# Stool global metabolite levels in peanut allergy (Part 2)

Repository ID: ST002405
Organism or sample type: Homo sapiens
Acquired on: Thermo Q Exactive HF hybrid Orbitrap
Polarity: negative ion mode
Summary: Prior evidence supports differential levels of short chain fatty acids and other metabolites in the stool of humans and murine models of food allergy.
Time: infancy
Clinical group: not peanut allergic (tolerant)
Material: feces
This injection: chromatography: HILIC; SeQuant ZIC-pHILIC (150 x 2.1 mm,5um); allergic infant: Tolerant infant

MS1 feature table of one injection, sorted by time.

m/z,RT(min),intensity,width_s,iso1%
217.0826,8.32,3.8e4,30,-
287.0773,8.34,1.2e5,17,14
264.9772,8.34,9.7e4,13,-
229.1020,8.34,8.9e4,23,-
267.0986,8.34,8.4e4,17,-
160.0802,8.34,6.1e4,17,-
125.0347,8.34,4.8e4,17,-
135.0445,8.34,4.6e4,18,-
227.0670,8.34,4.3e4,14,-
103.9978,8.34,4.3e4,61,-
253.1304,8.34,4.1e4,11,-
308.1347,8.34,3.8e4,17,-
291.0721,8.36,1.4e5,14,-
259.0723,8.36,1.1e5,17,-
182.0455,8.36,7.4e4,14,-
127.0758,8.36,6.7e4,27,-
108.0493,8.36,6.4e4,11,-
131.0342,8.36,5.1e4,5,-
347.0980,8.36,4.4e4,18,-
162.0402,8.36,4.1e4,10,-
128.0710,8.36,3.9e4,17,-
123.9012,8.36,3.8e4,11,-
99.0442,8.38,7.6e4,9,-
239.0593,8.38,7.4e4,14,-
87.0077,8.38,6.2e4,29,-
91.0390,8.38,6.1e4,43,-
165.0552,8.38,4.9e4,27,-
88.0393,8.38,4.8e4,30,-
113.0235,8.38,4.5e4,19,-
201.1239,8.38,3.9e4,20,-
236.0649,8.40,8.4e4,17,-
342.1305,8.40,7.4e4,14,-
95.9791,8.40,6.0e4,33,-
313.1042,8.40,6.0e4,30,-
143.0708,8.40,4.7e4,31,-
250.0938,8.40,4.3e4,20,-
103.0390,8.40,4.2e4,26,-
196.0722,8.42,1.4e5,14,-
210.0881,8.42,6.8e4,21,-
292.1400,8.42,5.7e4,32,-
241.0831,8.42,4.8e4,18,-
250.0950,8.42,4.5e4,14,-
486.1464,8.42,4.3e4,12,-
96.9764,8.42,4.3e4,26,-
127.0758,8.45,6.6e4,29,-
137.1038,8.45,6.1e4,14,-
159.0292,8.45,5.6e4,10,-
123.9013,8.45,3.8e4,20,-
100.0393,8.48,5.1e4,17,-
396.1510,8.48,3.8e4,23,-
101.0234,8.50,1.6e5,39,-
158.0453,8.50,9.1e4,27,-
71.0127,8.50,8.5e4,16,-
249.0614,8.50,6.2e4,38,-
113.0235,8.50,6.2e4,11,-
159.1015,8.50,4.8e4,10,-
171.0658,8.52,2.1e5,15,-
99.0078,8.52,1.9e5,10,-
283.0783,8.52,1.5e5,19,-
217.0285,8.52,1.2e5,14,-
261.0615,8.52,8.6e4,22,-
382.0991,8.52,6.4e4,12,-
256.0510,8.52,4.4e4,20,-
185.5664,8.52,4.0e4,16,-
108.0446,8.55,1.0e5,12,-
253.0716,8.55,7.3e4,14,-
131.0342,8.55,7.1e4,13,-
257.0667,8.55,6.8e4,17,-
331.0672,8.55,6.5e4,13,-
372.1412,8.55,5.1e4,14,-
155.0580,8.55,4.2e4,16,-
93.0003,8.55,3.9e4,27,-
311.1245,8.55,3.9e4,19,-
206.0667,8.55,3.8e4,15,-
152.0347,8.57,7.0e4,16,-
125.0348,8.57,4.5e4,16,-
314.1357,8.57,4.0e4,31,-
149.0782,8.60,4.1e4,14,-
159.1024,8.60,4.1e4,15,-
128.0345,8.60,4.0e4,16,-
563.1556,8.62,1.6e5,44,37
359.1459,8.62,1.5e5,19,20
85.0283,8.62,9.5e4,19,-
368.1196,8.62,8.5e4,12,-
273.1092,8.62,7.6e4,26,-
270.1095,8.62,7.3e4,20,-
242.0781,8.62,7.1e4,19,-
173.0563,8.62,7.0e4,31,-
212.0674,8.62,6.9e4,15,-
276.1086,8.62,5.5e4,26,-
359.6619,8.62,4.9e4,15,37
100.0395,8.62,4.7e4,19,-
135.0444,8.62,4.3e4,11,-
142.0503,8.62,4.0e4,31,-
72.9920,8.62,4.0e4,20,-
293.1142,8.62,3.9e4,20,-
130.0628,8.62,3.9e4,6,-
195.0440,8.62,3.9e4,16,-
261.1342,8.64,1.1e5,12,-
302.1065,8.64,1.1e5,14,-
329.2193,8.64,8.3e4,30,20
305.0877,8.64,8.1e4,22,-
170.9963,8.64,7.9e4,14,-
240.0622,8.64,6.4e4,16,-
189.0399,8.64,6.3e4,19,-
261.0992,8.64,5.5e4,16,-
229.1453,8.64,5.3e4,8,-
139.0507,8.64,5.0e4,14,-
87.0079,8.64,5.0e4,12,-
117.0550,8.64,4.4e4,31,-
295.0666,8.64,4.1e4,12,-
336.1050,8.64,4.0e4,11,-
260.0888,8.68,1.3e5,16,-
195.0328,8.68,6.6e4,13,-
211.5877,8.68,6.1e4,12,-
96.9687,8.68,6.0e4,42,-
95.9792,8.68,5.4e4,21,-
131.0705,8.68,4.6e4,13,-
223.5738,8.70,1.3e5,15,-
170.0566,8.70,1.3e5,17,-
217.0714,8.70,9.8e4,17,-
251.0640,8.70,9.5e4,13,-
180.0523,8.70,8.5e4,15,-
119.0342,8.70,6.9e4,15,-
601.2723,8.70,6.1e4,24,-
235.0820,8.70,5.5e4,20,-
286.0719,8.70,4.7e4,10,-
138.0554,8.70,4.5e4,13,-
185.0926,8.70,4.5e4,24,-
165.0764,8.70,4.4e4,27,-
160.0974,8.70,4.0e4,14,-
221.0664,8.72,2.1e5,24,10
176.0560,8.72,1.5e5,15,-
121.0287,8.72,1.3e5,32,-
234.0981,8.72,1.2e5,15,-
173.0814,8.72,8.7e4,13,-
265.0939,8.72,7.9e4,17,-
218.0666,8.72,7.3e4,42,-
207.0383,8.72,6.5e4,22,-
309.1381,8.72,6.5e4,15,37
300.1201,8.72,6.4e4,30,-
330.1669,8.72,6.4e4,39,-
300.1324,8.72,6.3e4,21,31
91.0390,8.72,5.7e4,27,-
74.9926,8.72,5.3e4,40,-
619.2822,8.72,5.1e4,15,30
131.0343,8.72,4.1e4,16,-
115.0392,8.72,4.1e4,20,-
274.1041,8.72,4.1e4,11,-
103.0392,8.72,3.9e4,29,-
157.0502,8.72,3.9e4,19,-
152.0291,8.72,3.9e4,7,-
316.1513,8.72,3.9e4,36,-
244.0825,8.74,1.8e5,17,-
121.0499,8.74,9.6e4,6,-
145.0137,8.74,7.2e4,7,-
131.0707,8.74,5.4e4,7,-
254.1142,8.74,4.3e4,11,-
106.0402,8.74,3.8e4,10,-
172.0610,8.76,1.0e5,15,-
202.1193,8.76,6.5e4,19,-
153.0299,8.76,4.2e4,14,-
178.0434,8.76,4.1e4,32,-
191.0193,8.79,2.4e5,15,-
125.0348,8.79,1.1e5,15,-
114.0552,8.79,5.7e4,25,-
174.0402,8.79,5.6e4,21,-
123.9013,8.79,5.1e4,27,-
129.0914,8.79,4.2e4,17,-
204.0873,8.82,1.2e5,39,-
219.0983,8.82,9.7e4,30,-
207.0875,8.82,5.3e4,15,-
186.0768,8.82,4.2e4,38,-
277.0564,8.82,4.1e4,42,-
143.0709,8.82,4.0e4,14,-
127.0142,8.82,4.0e4,10,-
232.0823,8.84,9.3e4,16,-
233.0300,8.84,9.2e4,14,-
230.0666,8.84,8.3e4,30,-
145.0135,8.84,7.9e4,19,-
81.0448,8.84,5.2e4,10,-
305.0515,8.84,4.8e4,14,-
115.0391,8.84,4.3e4,14,-
96.9762,8.84,3.8e4,36,-
98.0238,8.84,3.8e4,30,-
182.0455,8.86,1.7e5,25,-
323.1359,8.86,8.7e4,17,-
273.0551,8.86,8.6e4,12,-
252.0877,8.86,7.2e4,14,-
415.1831,8.86,6.7e4,15,-
190.0714,8.86,6.2e4,21,-
127.0143,8.86,5.9e4,8,-
132.0658,8.86,5.2e4,19,-
128.0346,8.86,4.4e4,18,-
158.0817,8.86,3.9e4,15,-
179.5559,8.88,1.2e5,15,-
96.9688,8.88,5.9e4,26,-
132.0660,8.88,5.6e4,12,-
275.1248,8.88,4.8e4,45,-
513.1093,8.88,4.3e4,44,-
305.0988,8.88,4.0e4,22,-
135.0444,8.88,3.8e4,12,-
219.0324,8.90,2.0e5,14,16
165.0762,8.90,1.2e5,34,-
179.0345,8.90,4.6e4,30,-
193.0971,8.90,4.2e4,15,-
133.0499,8.92,1.3e5,15,-
389.1678,8.92,9.6e4,16,19
360.1199,8.92,7.0e4,19,-
125.0349,8.92,5.7e4,7,-
103.9981,8.92,4.5e4,38,-
91.0374,8.92,4.2e4,8,-
387.2023,8.92,4.0e4,15,-
162.0766,8.95,1.1e5,14,-
302.1356,8.95,1.0e5,19,14
286.1884,8.95,5.5e4,28,-
205.0713,8.95,4.8e4,23,-
102.0550,8.95,4.7e4,22,-
217.1078,8.97,1.7e5,12,8
181.0172,8.97,6.2e4,13,-
91.0389,8.97,5.7e4,19,-
102.0552,8.97,4.5e4,11,-
401.1676,8.97,4.3e4,17,-
145.0137,8.97,4.3e4,7,-
194.0798,8.97,3.7e4,15,-
204.0297,8.99,5.6e4,32,-
124.9872,8.99,4.4e4,11,-
166.9569,8.99,4.4e4,68,-
85.0285,8.99,4.3e4,12,-
250.0391,9.02,6.8e4,19,-
200.0796,9.02,4.0e4,15,-
128.0709,9.04,1.6e5,14,-
209.0662,9.04,1.2e5,41,-
157.0249,9.04,8.7e4,13,-
471.0986,9.04,4.0e4,20,-
150.0482,9.06,1.6e5,7,-
94.0285,9.06,6.3e4,15,-
260.0888,9.08,2.2e5,15,10
244.0936,9.08,7.4e4,36,-
258.1823,9.10,1.2e5,25,16
185.0120,9.10,1.1e5,14,-
151.0495,9.10,6.7e4,7,-
132.0295,9.10,6.3e4,11,-
131.0339,9.10,4.3e4,6,-
331.0669,9.10,3.8e4,11,-
103.0390,9.12,1.1e5,15,-
94.0289,9.12,6.7e4,23,-
424.1458,9.12,5.0e4,14,-
94.9962,9.12,4.4e4,49,-
129.0603,9.12,4.0e4,21,-
95.9791,9.15,7.5e4,41,-
302.1244,9.15,6.6e4,16,-
261.0616,9.15,6.4e4,19,-
142.0502,9.15,5.0e4,32,-
285.1090,9.15,3.8e4,42,-
119.0341,9.18,1.2e5,21,-
263.0771,9.18,1.1e5,31,-
242.0779,9.18,1.1e5,15,-
124.9871,9.18,6.9e4,19,-
116.0477,9.18,6.1e4,10,-
94.9626,9.18,5.6e4,73,-
113.0235,9.18,4.4e4,12,-
355.1031,9.18,4.2e4,16,-
122.9668,9.18,4.1e4,20,-
342.1192,9.18,3.8e4,18,-
323.0982,9.20,2.0e5,41,-
370.1351,9.20,1.6e5,16,-
144.0659,9.20,1.4e5,18,-
101.0234,9.20,1.2e5,18,-
128.0708,9.20,9.4e4,8,-
258.1093,9.20,8.1e4,15,-
246.0981,9.20,7.5e4,27,-
166.9567,9.20,6.5e4,25,-
92.0204,9.20,5.6e4,24,-
305.0686,9.20,5.5e4,10,-
129.0544,9.20,5.4e4,17,-
127.0757,9.20,5.3e4,28,-
76.9689,9.20,5.2e4,87,-
223.0647,9.20,5.0e4,15,-
226.9603,9.20,4.6e4,14,-
125.0348,9.20,3.8e4,13,-
117.0548,9.20,3.8e4,30,-
259.0723,9.22,2.0e5,15,-
215.1396,9.22,1.5e5,14,-
282.0843,9.22,1.0e5,13,-
306.0876,9.22,9.1e4,11,-
206.0664,9.22,8.3e4,19,-
212.0408,9.22,7.3e4,13,-
155.0013,9.22,7.3e4,11,-
256.0936,9.22,6.7e4,14,-
355.1253,9.22,5.5e4,8,-
259.1187,9.22,5.3e4,18,-
297.0825,9.22,5.2e4,11,-
103.9978,9.22,4.9e4,21,-
341.0539,9.22,4.8e4,8,-
316.1034,9.22,4.6e4,14,-
223.0639,9.22,4.5e4,11,-
280.0937,9.22,4.5e4,17,-
341.1087,9.22,4.3e4,7,-
231.0507,9.22,4.2e4,17,-
128.0346,9.22,4.0e4,15,-
121.0286,9.25,1.4e5,19,-
131.0342,9.25,1.3e5,14,-
263.0578,9.25,9.5e4,10,-
337.0945,9.25,9.4e4,17,15
147.0293,9.25,8.7e4,11,-
151.0605,9.25,5.7e4,12,-
145.0499,9.25,5.5e4,41,-
143.0339,9.25,4.9e4,18,-
75.0440,9.25,4.9e4,19,-
440.1407,9.25,4.7e4,10,-
117.0184,9.25,4.5e4,29,-
148.6138,9.25,4.0e4,12,-
178.0713,9.27,1.5e5,8,-
88.0392,9.27,1.4e5,12,-
171.0267,9.27,6.9e4,10,-
115.0390,9.27,6.7e4,13,-
91.0389,9.27,6.2e4,28,-
131.0454,9.27,5.5e4,11,-
129.0912,9.27,4.2e4,26,-
318.0762,9.27,4.2e4,11,-
89.0387,9.27,4.0e4,16,-
389.1681,9.27,4.0e4,11,-
93.0004,9.27,3.8e4,10,-
311.0983,9.29,2.0e5,19,20
261.0726,9.29,2.0e5,28,16
209.0563,9.29,1.9e5,11,-
130.0865,9.29,1.8e5,14,-
401.1298,9.29,1.4e5,16,-
192.0870,9.29,8.6e4,7,-
283.2644,9.29,8.5e4,15,-
237.0876,9.29,7.3e4,18,-
124.9872,9.29,7.1e4,16,-
80.0106,9.29,6.5e4,40,-
129.0549,9.29,6.3e4,14,-
143.0454,9.29,5.8e4,23,-
96.9764,9.29,4.9e4,43,-
177.5687,9.29,4.7e4,5,-
157.0500,9.29,4.5e4,20,-
442.1569,9.29,3.9e4,8,-
473.1503,9.29,3.9e4,17,-
323.1360,9.29,3.8e4,8,-
88.0474,9.29,3.7e4,13,-
115.0756,9.31,1.3e5,49,-
287.0884,9.31,8.2e4,18,-
248.0233,9.31,7.3e4,13,-
123.9012,9.31,7.0e4,11,-
139.0870,9.31,6.8e4,6,-
264.1088,9.31,6.7e4,13,-
203.1033,9.31,5.6e4,10,-
241.1078,9.31,5.5e4,10,-
235.1699,9.31,5.3e4,143,-
495.1830,9.31,4.7e4,13,-
201.0876,9.31,4.6e4,23,-
94.9630,9.31,4.5e4,24,-
373.1866,9.31,4.2e4,12,-
328.1244,9.31,4.2e4,9,-
226.9620,9.31,4.2e4,17,-
322.1142,9.31,4.0e4,17,-
245.0777,9.31,4.0e4,14,-
234.0613,9.31,4.0e4,15,-
275.0771,9.34,1.3e5,19,-
245.1141,9.34,1.1e5,21,-
216.0509,9.34,1.0e5,33,-
262.0930,9.34,9.9e4,23,-
329.1088,9.34,8.6e4,20,-
197.0563,9.34,7.8e4,14,-
135.0443,9.34,5.0e4,12,-
214.0829,9.34,4.9e4,13,-
365.1351,9.34,4.8e4,10,-
176.0557,9.34,4.5e4,10,-
186.0893,9.34,4.1e4,8,-
212.0558,9.34,3.9e4,11,-
171.0769,9.34,3.7e4,21,-
119.0340,9.36,7.8e4,13,-
272.0887,9.36,7.7e4,20,-
127.0757,9.36,6.1e4,21,-
113.0236,9.36,5.4e4,33,-
98.0237,9.36,4.9e4,28,-
186.0767,9.36,4.6e4,13,-
201.1239,9.36,4.3e4,16,-
136.0873,9.39,1.6e5,18,-
400.1457,9.39,6.1e4,25,-
74.9896,9.39,4.7e4,75,-
151.0395,9.39,4.6e4,36,-
120.0690,9.41,2.3e5,14,-
216.0985,9.41,2.1e5,17,7
174.0402,9.41,1.7e5,16,-
426.1266,9.41,1.7e5,32,-
200.0671,9.41,1.3e5,18,-
96.9689,9.41,6.5e4,9,-
176.0560,9.41,5.5e4,10,-
215.0920,9.41,4.4e4,47,-
173.0563,9.41,4.1e4,18,-
111.0191,9.44,8.8e4,35,-
103.9979,9.44,4.8e4,12,-
123.9012,9.44,4.2e4,7,-
128.0345,9.46,1.7e5,15,-
92.0207,9.46,5.2e4,11,-
175.0244,9.46,4.9e4,16,-
